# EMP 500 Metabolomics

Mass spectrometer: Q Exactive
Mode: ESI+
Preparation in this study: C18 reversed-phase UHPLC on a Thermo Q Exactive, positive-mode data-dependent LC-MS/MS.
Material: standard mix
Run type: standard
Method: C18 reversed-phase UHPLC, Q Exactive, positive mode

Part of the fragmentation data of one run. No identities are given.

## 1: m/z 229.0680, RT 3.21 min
peaks <- data.frame(mz_array = c(229.0686, 202.1071, 195.9332, 187.9865, 177.0189, 175.1481, 163.9400, 117.9400, 104.0713, 95.0857, 84.9598, 81.8810),
  intensity_array = c(999, 74, 58, 55, 90, 64, 65, 55, 77, 52, 105, 50))

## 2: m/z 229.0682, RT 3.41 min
peaks <- data.frame(mz_array = c(229.0687, 212.0928, 200.0905, 181.9347, 177.0187, 159.0077, 148.0860, 147.0810, 109.1019, 104.0708, 99.0438, 84.9596),
  intensity_array = c(999, 58, 88, 56, 94, 95, 72, 59, 55, 59, 67, 217))

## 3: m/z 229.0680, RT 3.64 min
peaks <- data.frame(mz_array = c(229.0683, 212.0912, 200.0922, 187.0026, 177.0187, 165.9621, 159.0086, 154.9109, 132.0653, 105.9359, 104.0707, 84.9598),
  intensity_array = c(999, 81, 79, 102, 99, 48, 46, 42, 55, 44, 54, 85))

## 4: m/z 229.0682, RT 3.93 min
peaks <- data.frame(mz_array = c(229.0684, 202.1079, 200.0925, 177.0182, 163.9649, 159.0074, 157.8700, 150.1094, 148.0860, 126.0878, 110.9574, 104.0709, 86.9559, 84.9597, 57.0703),
  intensity_array = c(999, 59, 83, 80, 73, 77, 45, 45, 68, 51, 46, 56, 53, 105, 46))

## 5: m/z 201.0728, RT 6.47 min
peaks <- data.frame(mz_array = c(201.0737, 178.9599, 132.9669, 128.1434, 114.9563, 60.0449, 54.0402),
  intensity_array = c(999, 78, 104, 89, 102, 48, 36))

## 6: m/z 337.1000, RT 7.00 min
peaks <- data.frame(mz_array = c(337.1024, 114.1398, 90.9767, 64.9776, 63.9667),
  intensity_array = c(999, 52, 121, 63, 47))

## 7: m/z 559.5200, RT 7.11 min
peaks <- data.frame(mz_array = c(559.5168, 196.9107, 101.0709, 77.9320, 59.0608),
  intensity_array = c(999, 32, 317, 37, 37))

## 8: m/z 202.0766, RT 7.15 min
peaks <- data.frame(mz_array = c(202.0774, 173.0795, 161.1078, 161.0701),
  intensity_array = c(999, 68, 46, 76))

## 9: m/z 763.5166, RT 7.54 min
peaks <- data.frame(mz_array = c(101.0709, 60.0448, 59.0608),
  intensity_array = c(999, 106, 394))

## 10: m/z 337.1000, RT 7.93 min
peaks <- data.frame(mz_array = c(337.1031, 194.7663, 90.9765, 78.0441),
  intensity_array = c(999, 59, 261, 42))
